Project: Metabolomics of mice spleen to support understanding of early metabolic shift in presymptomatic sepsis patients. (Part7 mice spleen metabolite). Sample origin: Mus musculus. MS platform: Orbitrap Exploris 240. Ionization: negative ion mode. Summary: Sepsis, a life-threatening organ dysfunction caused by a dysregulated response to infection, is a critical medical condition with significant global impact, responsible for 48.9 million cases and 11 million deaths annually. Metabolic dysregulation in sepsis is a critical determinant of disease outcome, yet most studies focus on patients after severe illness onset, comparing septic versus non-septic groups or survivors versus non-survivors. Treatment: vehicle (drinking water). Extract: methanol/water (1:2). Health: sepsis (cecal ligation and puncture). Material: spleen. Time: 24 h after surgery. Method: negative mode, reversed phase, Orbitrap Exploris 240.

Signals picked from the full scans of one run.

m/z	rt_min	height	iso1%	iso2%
231.135	4.74	2.5e6	11	-
566.306	4.74	9.1e5	29	-
366.029	4.74	6.2e5	14	26
376.057	4.74	5.8e5	15	-
356.000	4.74	5.5e5	17	66
135.902	4.78	1.0e6	-	-
125.873	4.78	6.4e5	-	-
321.049	4.80	5.2e5	13	-
132.868	4.83	3.8e5	-	-
102.949	4.83	3.5e5	-	-
225.897	4.85	1.4e6	4	33
215.869	4.85	9.3e5	2	65
125.873	4.85	8.4e5	-	-
127.870	4.85	5.3e5	2	16
137.899	4.85	3.6e5	-	-
207.837	4.85	3.2e5	-	-
205.840	4.85	2.8e5	-	-
461.227	4.87	8.3e5	24	-
304.152	4.87	4.0e5	-	-
135.902	4.91	1.2e6	-	-
259.130	4.92	6.2e5	12	-
361.961	4.93	3.8e5	13	31
341.060	4.94	4.9e5	-	-
371.990	4.94	3.8e5	-	-
580.322	4.95	7.1e5	29	-
626.327	4.95	6.2e5	32	-
251.104	4.95	3.1e5	-	-
469.206	4.96	3.7e5	22	-
180.900	4.97	3.0e5	-	-
237.088	4.99	1.5e6	11	-
201.124	4.99	1.1e6	10	-
346.047	4.99	4.2e5	-	-
336.018	4.99	3.4e5	-	-
382.010	4.99	3.2e5	18	-
286.189	5.00	1.7e6	12	-
126.881	5.02	2.8e5	-	-
259.130	5.04	9.1e5	12	-
320.173	5.05	1.1e6	17	-
267.073	5.06	6.9e6	10	1
381.066	5.06	2.5e6	13	-
391.938	5.06	5.8e5	12	63
330.069	5.06	5.1e5	-	-
411.996	5.06	4.4e5	-	-
401.967	5.06	3.3e5	21	34
413.004	5.06	3.1e5	14	17
303.050	5.06	2.9e5	-	-
325.108	5.06	2.9e5	-	-
535.155	5.06	2.8e5	-	-
625.161	5.09	3.1e5	-	-
282.084	5.12	7.5e5	11	-
187.109	5.13	6.7e5	8	-
325.989	5.13	3.6e5	-	-
330.167	5.13	3.5e5	-	-
201.124	5.14	2.2e6	10	-
346.047	5.14	6.1e5	12	-
336.018	5.14	5.3e5	-	-
278.115	5.15	6.2e5	13	-
471.294	5.18	4.6e5	21	-
251.079	5.19	5.5e6	10	1
396.001	5.19	8.1e5	29	4
375.943	5.19	7.6e5	13	59
385.972	5.19	6.6e5	13	27
274.141	5.19	4.4e5	-	-
411.920	5.19	3.7e5	15	97
365.071	5.19	2.7e5	-	-
102.949	5.22	3.4e5	-	-
360.071	5.23	7.6e5	12	-
187.109	5.24	2.6e6	9	-
332.031	5.24	4.6e5	14	-
322.003	5.24	3.7e5	-	-
311.974	5.25	3.6e5	-	-
266.090	5.26	5.6e6	10	-
380.082	5.26	4.6e5	-	-
411.012	5.26	4.1e5	-	-
412.020	5.26	2.9e5	-	-
533.187	5.26	2.9e5	-	-
281.114	5.27	3.0e5	-	-
667.281	5.27	2.9e5	34	-
251.104	5.31	5.5e5	14	-
206.973	5.32	9.3e5	-	-
360.062	5.32	8.1e5	13	-
350.034	5.32	7.7e5	13	33
340.005	5.32	5.5e5	-	-
342.002	5.32	3.5e5	-	-
215.140	5.33	3.5e6	11	-
328.152	5.34	5.8e5	13	-
344.076	5.35	4.7e6	12	-
468.942	5.35	4.9e5	44	57
360.073	5.35	3.9e5	-	-
478.971	5.35	3.8e5	16	29
488.999	5.35	3.3e5	21	-
444.002	5.35	2.9e5	16	-
292.130	5.36	1.5e6	14	-
414.272	5.36	2.7e5	17	-
475.243	5.37	7.6e5	22	-
536.787	5.38	6.3e5	60	-
292.167	5.41	3.2e5	16	-
135.902	5.42	9.3e5	-	-
215.868	5.42	7.6e5	2	65
125.873	5.42	6.5e5	-	-
127.870	5.42	4.4e5	-	-
229.874	5.42	2.8e5	-	-
335.065	5.44	6.2e5	15	-
265.119	5.44	5.2e5	14	-
384.988	5.46	5.8e5	14	33
395.017	5.46	5.4e5	16	-
374.959	5.46	4.0e5	12	60
336.157	5.46	3.5e5	17	-
296.100	5.46	3.4e5	-	-
279.099	5.47	2.1e6	13	-
160.842	5.48	5.2e5	3	101
126.881	5.48	3.2e5	-	-
136.910	5.48	3.0e5	-	-
180.900	5.48	2.9e5	-	-
317.045	5.51	4.1e5	-	-
318.052	5.52	4.8e5	-	-
241.083	5.53	1.5e7	11	1
287.088	5.53	9.5e6	12	2
112.986	5.53	8.7e6	2	-
277.060	5.53	8.1e6	12	32
355.076	5.53	6.3e6	13	2
304.079	5.53	8.8e5	10	-
513.130	5.53	7.9e5	24	-
572.062	5.53	6.4e5	22	32
202.079	5.53	6.3e5	-	-
357.052	5.53	6.0e5	14	8
401.925	5.53	5.4e5	11	101
172.122	5.53	5.3e5	-	-
129.019	5.53	4.5e5	-	-
89.024	5.53	3.5e5	-	-
329.057	5.53	2.9e5	-	-
386.005	5.54	3.1e6	15	2
375.977	5.54	2.7e6	13	27
365.948	5.54	2.0e6	12	59
536.085	5.54	7.2e5	23	-
102.949	5.55	3.6e5	-	-
505.079	5.56	1.0e6	29	-
428.068	5.57	3.6e6	28	5
474.073	5.57	1.6e6	26	-
164.072	5.57	1.1e6	9	-
310.002	5.57	1.0e6	14	-
299.973	5.57	7.2e5	-	-
265.004	5.57	4.7e5	-	-
624.153	5.57	4.0e5	-	-
384.078	5.57	4.0e5	-	-
289.945	5.57	4.0e5	-	-
467.933	5.57	3.3e5	27	-
308.994	5.58	1.5e6	-	-
542.061	5.58	3.5e5	32	-
247.112	5.59	2.0e6	11	4
392.035	5.59	6.9e5	-	-
382.006	5.59	5.0e5	16	31
286.177	5.62	5.8e5	14	-
485.310	5.62	2.8e5	21	-
531.315	5.62	2.8e5	27	-
126.881	5.63	3.2e5	-	-
201.124	5.64	5.7e5	8	-
102.949	5.65	3.6e5	-	-
293.114	5.66	6.1e5	12	-
279.135	5.67	7.7e5	14	-
407.194	5.68	3.4e5	20	-
217.119	5.69	3.4e6	10	-
306.008	5.69	2.9e5	-	-
316.036	5.69	2.8e5	-	-
187.109	5.69	2.7e5	-	-
541.263	5.73	7.7e5	28	5
244.130	5.74	1.2e6	11	-
102.949	5.74	3.7e5	-	-
229.874	5.74	2.8e5	-	-
881.513	5.76	2.7e5	81	-
277.119	5.78	4.2e5	14	-
258.146	5.79	1.1e6	11	-
218.103	5.79	9.8e5	10	-
259.130	5.79	5.3e5	12	-
332.096	5.79	3.2e5	-	-
306.992	5.79	2.7e5	-	-
235.109	5.81	2.6e6	13	-
380.031	5.81	7.3e5	19	-
370.002	5.81	6.6e5	14	29
359.974	5.81	3.6e5	24	78
89.024	5.81	3.3e5	-	-
247.112	5.82	2.9e5	-	-
187.109	5.84	1.0e6	9	-
366.016	5.85	3.0e5	-	-
245.114	5.85	2.9e5	-	-
221.093	5.86	1.5e6	11	-
325.989	5.86	1.0e6	-	-
284.162	5.86	4.5e5	14	-
201.124	5.87	1.5e7	9	-
346.047	5.87	2.7e6	12	-
336.018	5.87	1.9e6	13	29
492.145	5.87	1.1e6	25	31
502.174	5.87	1.0e6	-	-
327.986	5.87	6.6e5	-	-
301.049	5.87	5.1e5	9	30
300.042	5.87	4.1e5	-	-
403.256	5.87	3.8e5	-	-
291.021	5.87	3.8e5	-	-
326.997	5.87	2.9e5	-	-
231.135	5.89	2.1e6	10	-
330.052	5.89	2.9e5	-	-
320.023	5.89	2.9e5	-	-
125.873	5.93	6.7e5	-	-
215.868	5.94	7.9e5	2	62
127.870	5.94	4.3e5	-	-
229.156	5.96	1.7e6	12	-
102.949	5.96	3.3e5	-	-
364.049	5.96	3.3e5	13	29
374.078	5.96	2.9e5	18	-
172.991	5.96	2.8e5	-	-
259.130	5.98	3.7e6	13	1
245.114	6.03	1.7e6	11	-
227.104	6.03	1.5e6	10	-
706.390	6.03	2.9e5	32	-
233.097	6.06	2.1e6	10	4
251.104	6.07	2.6e6	13	-
293.151	6.07	2.9e5	16	-
467.263	6.08	7.6e5	26	-
278.115	6.09	9.7e5	14	-
330.204	6.12	1.5e6	15	-
292.130	6.12	3.3e5	15	-
102.949	6.13	3.2e5	-	-
261.128	6.14	8.6e5	11	-
676.332	6.14	5.0e5	38	8
221.093	6.14	3.9e5	11	-
406.050	6.14	2.9e5	-	-
229.156	6.16	2.6e6	12	-
260.104	6.16	2.4e6	14	-
555.279	6.16	7.9e5	32	-
203.082	6.16	4.3e5	-	-
348.005	6.16	4.3e5	-	-
405.026	6.16	3.8e5	17	-
227.140	6.16	3.5e5	-	-
374.078	6.17	4.2e5	21	-
364.049	6.17	3.1e5	15	30
235.109	6.19	2.8e6	12	-
190.054	6.19	1.6e6	8	4
380.031	6.19	5.7e5	15	-
427.220	6.19	5.3e5	22	-
265.119	6.21	3.0e6	12	-
370.002	6.21	4.2e5	-	-
364.036	6.21	3.8e5	31	-
354.007	6.21	3.4e5	22	26
89.024	6.21	3.3e5	-	-
126.881	6.24	3.1e5	-	-
293.114	6.26	7.2e5	14	-
279.099	6.29	7.2e5	13	-
261.088	6.29	4.9e5	13	-
630.295	6.29	2.9e5	66	-
748.359	6.30	7.7e5	75	-
229.156	6.33	1.9e7	12	1
374.078	6.33	3.6e6	16	2
364.049	6.33	2.5e6	15	31
459.319	6.33	1.7e6	21	-
558.236	6.33	1.5e6	29	-
548.207	6.33	1.3e6	32	30
366.215	6.33	1.0e6	19	-
354.021	6.33	8.6e5	34	66
742.395	6.33	7.2e5	-	-
329.081	6.33	4.5e5	-	-
319.052	6.33	3.5e5	-	-
297.143	6.33	3.3e5	-	-
343.148	6.33	3.2e5	-	-
328.073	6.33	3.1e5	-	-
68.996	6.34	1.5e6	-	-
293.151	6.34	2.8e5	-	-
263.140	6.38	5.9e5	16	-
327.135	6.38	3.2e5	-	-
274.120	6.42	5.1e5	-	-
783.878	6.42	3.7e5	64	-
391.116	6.43	3.9e5	15	-
293.151	6.45	1.2e6	17	-
765.932	6.45	5.2e5	85	-
243.171	6.48	6.0e5	-	-
332.165	6.49	6.7e5	14	-
261.128	6.51	6.5e5	-	-
102.949	6.51	3.2e5	-	-
263.140	6.53	3.1e6	14	-
408.063	6.53	9.1e5	19	-
398.034	6.53	7.5e5	-	-
100.934	6.53	4.7e5	-	-
388.005	6.53	3.7e5	-	-
295.112	6.54	2.7e5	-	-
302.151	6.58	4.6e5	21	-
102.949	6.58	2.9e5	-	-
327.135	6.59	8.8e5	19	-
243.171	6.60	2.6e6	12	-
388.094	6.60	7.1e5	15	-
458.212	6.60	6.9e5	16	-
378.065	6.60	5.5e5	14	31
380.196	6.60	4.3e5	14	31
371.266	6.62	3.8e5	19	-
399.273	6.63	6.9e5	17	-
328.224	6.67	1.2e6	18	-
442.217	6.67	5.7e5	18	-
243.171	6.69	8.7e5	12	-
100.934	6.69	7.5e5	-	-
295.112	6.70	4.9e5	-	-
261.125	6.70	3.0e5	21	-
126.881	6.72	3.6e5	-	-
273.146	6.73	2.9e5	-	-
259.130	6.75	4.3e5	-	-
135.902	6.77	1.2e6	-	-
215.869	6.77	1.0e6	-	-
125.873	6.77	9.4e5	-	-
277.156	6.77	9.0e5	-	-
100.934	6.77	7.1e5	-	-
217.866	6.77	6.2e5	-	-
127.870	6.77	6.0e5	-	-
205.840	6.77	3.1e5	-	-
207.837	6.77	3.1e5	-	-
170.871	6.81	3.1e5	-	-
125.873	6.82	8.7e5	-	-
463.199	6.84	3.4e5	24	-
277.156	6.85	4.0e6	15	2
422.078	6.85	8.1e5	22	-
412.050	6.85	7.0e5	17	29
100.934	6.85	6.8e5	-	-
186.114	6.85	4.2e5	-	-
402.021	6.85	3.3e5	-	-
100.934	6.91	4.5e5	-	-
311.140	6.93	4.6e5	19	-
316.167	6.94	3.8e5	19	-
792.363	6.97	3.9e5	96	-
342.240	7.01	1.6e6	18	-
456.233	7.01	5.3e5	23	-
173.082	7.02	3.3e5	-	-
102.949	7.17	3.1e5	-	-
626.339	7.17	2.9e5	29	-
298.943	7.24	1.6e6	6	-
102.949	7.24	3.2e5	-	-
138.020	7.25	8.9e5	6	-
187.098	7.29	2.2e6	10	-
171.103	7.32	5.2e5	10	-
412.207	7.39	1.6e6	18	-
361.209	7.39	1.0e6	16	-
344.219	7.39	7.3e5	18	-
334.191	7.39	4.7e5	14	29
298.214	7.39	4.3e5	17	-
253.192	7.39	2.8e5	-	-
569.317	7.42	3.0e5	32	-
309.101	7.45	3.5e5	15	-
201.113	7.50	3.6e5	-	-
309.101	7.64	2.8e5	14	-
299.198	7.68	2.9e5	-	-
215.129	7.69	2.8e5	-	-
242.176	7.72	2.2e6	14	-
112.986	7.76	3.5e6	-	-
135.902	7.80	1.8e6	-	-
383.982	7.83	1.3e6	23	9
373.953	7.83	4.6e5	-	-
293.176	7.98	6.3e5	15	-
135.902	8.01	1.9e6	-	-
207.139	8.01	9.6e5	-	-
130.944	8.01	2.8e5	-	-
331.249	8.03	3.1e5	-	-
352.853	8.05	6.9e5	-	-
143.935	8.05	3.9e5	-	-
236.929	8.05	2.9e5	-	-
529.803	8.05	2.8e5	-	-
660.168	8.10	5.9e5	40	10
390.044	8.12	3.6e5	21	-
380.015	8.12	2.7e5	-	-
102.949	8.16	4.0e5	-	-
394.890	8.21	4.5e5	-	-
194.082	8.24	3.4e5	12	-
458.001	8.28	9.6e5	31	16
447.972	8.28	3.7e5	25	41
125.873	8.37	1.2e6	-	-
343.260	8.41	2.7e5	-	-
239.067	8.48	3.6e5	-	-
135.902	8.50	3.4e6	1	32
225.897	8.50	3.1e6	3	31
211.918	8.50	1.9e6	-	-
125.873	8.50	1.5e6	-	-
215.869	8.50	1.4e6	-	-
167.928	8.50	1.0e6	-	-
127.870	8.50	9.1e5	-	-
217.866	8.50	8.9e5	-	-
144.923	8.50	7.7e5	-	-
234.924	8.50	7.2e5	-	-
352.853	8.50	7.1e5	-	-
224.896	8.50	5.5e5	-	-
213.915	8.50	5.2e5	-	-
289.934	8.50	4.6e5	-	-
252.916	8.50	4.3e5	-	-
248.904	8.50	4.0e5	-	-
238.875	8.50	3.5e5	-	-
238.937	8.50	3.3e5	-	-
420.841	8.50	3.2e5	-	-
158.908	8.50	3.0e5	-	-
169.925	8.50	2.9e5	-	-
123.902	8.50	2.7e5	-	-
279.906	8.50	2.7e5	-	-
201.889	8.51	4.5e5	-	-
148.879	8.51	3.9e5	-	-
207.837	8.51	3.2e5	-	-
265.148	8.52	4.1e6	11	4
297.153	8.58	2.1e6	18	4
556.228	8.81	1.7e6	45	12
